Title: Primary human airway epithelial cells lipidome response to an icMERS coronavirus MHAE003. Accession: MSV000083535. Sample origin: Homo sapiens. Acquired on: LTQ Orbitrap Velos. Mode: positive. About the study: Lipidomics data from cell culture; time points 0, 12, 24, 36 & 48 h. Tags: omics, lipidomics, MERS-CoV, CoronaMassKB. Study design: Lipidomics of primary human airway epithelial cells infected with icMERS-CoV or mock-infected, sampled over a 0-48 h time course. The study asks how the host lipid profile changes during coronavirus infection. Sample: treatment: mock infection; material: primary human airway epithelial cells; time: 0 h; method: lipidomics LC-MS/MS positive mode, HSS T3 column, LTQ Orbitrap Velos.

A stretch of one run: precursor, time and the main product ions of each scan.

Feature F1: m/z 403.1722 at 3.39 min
MZ: 123.1008, 137.1378, 181.2057, 183.1836, 195.1916, 197.1617, 199.1830, 211.1929, 213.1807, 255.2271, 269.2288, 271.2340, 272.1753, 313.3172, 321.3131, 329.2847, 345.3802, 373.2816, 385.3058
RA: 4, 7, 4, 5, 8, 19, 11, 13, 4, 13, 6, 100, 4, 3, 6, 57, 4, 5, 4

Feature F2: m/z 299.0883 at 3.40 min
MZ: 211.2088, 217.1544, 225.1342, 239.2058, 267.2498, 269.3261, 281.2907
RA: 6, 100, 76, 4, 4, 4, 7

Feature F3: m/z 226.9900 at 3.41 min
MZ: 123.1192, 145.0917, 151.2003, 169.1308, 169.7998, 195.1148, 209.1994, 210.1411
RA: 4, 6, 9, 100, 3, 12, 32, 4

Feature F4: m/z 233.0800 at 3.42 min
MZ: 57.9563, 103.0146, 123.0864, 126.9444, 129.9323, 147.1724, 149.0557, 159.1754, 165.0434, 169.1626, 189.1726, 190.1550, 198.2199, 205.1857, 215.2213, 226.7607
RA: 10, 30, 32, 22, 39, 35, 24, 46, 23, 17, 68, 17, 28, 100, 47, 32

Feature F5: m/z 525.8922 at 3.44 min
MZ: 508.7451
RA: 100

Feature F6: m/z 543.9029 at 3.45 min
MZ: 305.3333, 371.1551, 376.2562, 391.3709, 397.8944, 419.6712, 423.3849, 431.4750, 443.3256, 455.5589, 459.0892, 464.3237, 469.4050, 499.4758, 500.4480, 507.7936, 512.0097, 525.9758, 526.9377, 527.6058, 535.2347, 538.6213
RA: 21, 12, 10, 10, 17, 12, 13, 10, 12, 13, 19, 17, 10, 100, 10, 12, 25, 43, 30, 36, 32, 15

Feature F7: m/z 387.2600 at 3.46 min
MZ: 102.9225, 103.0629, 107.0064, 109.0221, 114.9583, 123.0418, 171.1491, 181.0834, 183.0620, 183.9423, 195.0986, 195.1348, 231.7481, 242.0599, 255.1203, 305.1966, 313.1625
RA: 5, 4, 4, 4, 4, 7, 100, 18, 26, 4, 22, 4, 4, 4, 26, 5, 7

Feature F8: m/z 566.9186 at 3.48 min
MZ: 242.1498, 271.2487, 323.2701, 367.2342, 412.9266, 421.1400, 429.7828, 459.3879, 478.3433, 505.3046, 523.0967, 526.0100, 531.6768, 534.5365, 543.8992, 545.4179, 548.5659, 549.5463, 550.6937, 552.9286, 555.5629, 558.1700
RA: 9, 6, 6, 7, 8, 8, 6, 6, 6, 6, 13, 83, 6, 8, 7, 7, 25, 100, 8, 7, 12, 11

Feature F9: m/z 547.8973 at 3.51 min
MZ: 177.1640, 327.2524, 383.3283, 408.2117, 419.3178, 448.3643, 450.4451, 458.3693, 460.4684, 463.1950, 463.8003, 466.1670, 502.6758, 504.1252, 517.5869, 524.2486, 527.1862, 529.3105, 530.6016, 531.5612, 538.7572, 539.5612
RA: 20, 27, 24, 17, 23, 25, 51, 17, 24, 35, 14, 13, 26, 53, 14, 20, 21, 58, 84, 100, 35, 17

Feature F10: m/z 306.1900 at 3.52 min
MZ: 99.0553, 122.1262, 123.8641, 125.0978, 138.9425, 143.1359, 169.1777, 177.2223, 178.2213, 179.1851, 190.2353, 193.9199, 215.2514, 237.8947, 244.1590, 246.0956, 249.0871, 250.3165, 257.3007, 261.9482, 278.3176, 289.2709
RA: 11, 27, 23, 53, 22, 62, 16, 38, 11, 10, 24, 14, 15, 11, 40, 32, 18, 35, 37, 28, 17, 100

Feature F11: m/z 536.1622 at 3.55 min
MZ: 149.0447, 167.0552, 221.0839, 223.0633, 225.0428, 239.0939, 281.0508, 299.0614, 341.0182, 344.9758, 359.0282, 415.0359
RA: 47, 19, 9, 11, 4, 7, 51, 100, 7, 20, 16, 45

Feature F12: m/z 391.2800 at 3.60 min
MZ: 109.1007, 124.9372, 149.0231, 164.9290, 167.0333, 172.9221, 180.9039, 288.8597, 307.1854, 374.0208
RA: 4, 11, 100, 4, 12, 4, 12, 7, 7, 5
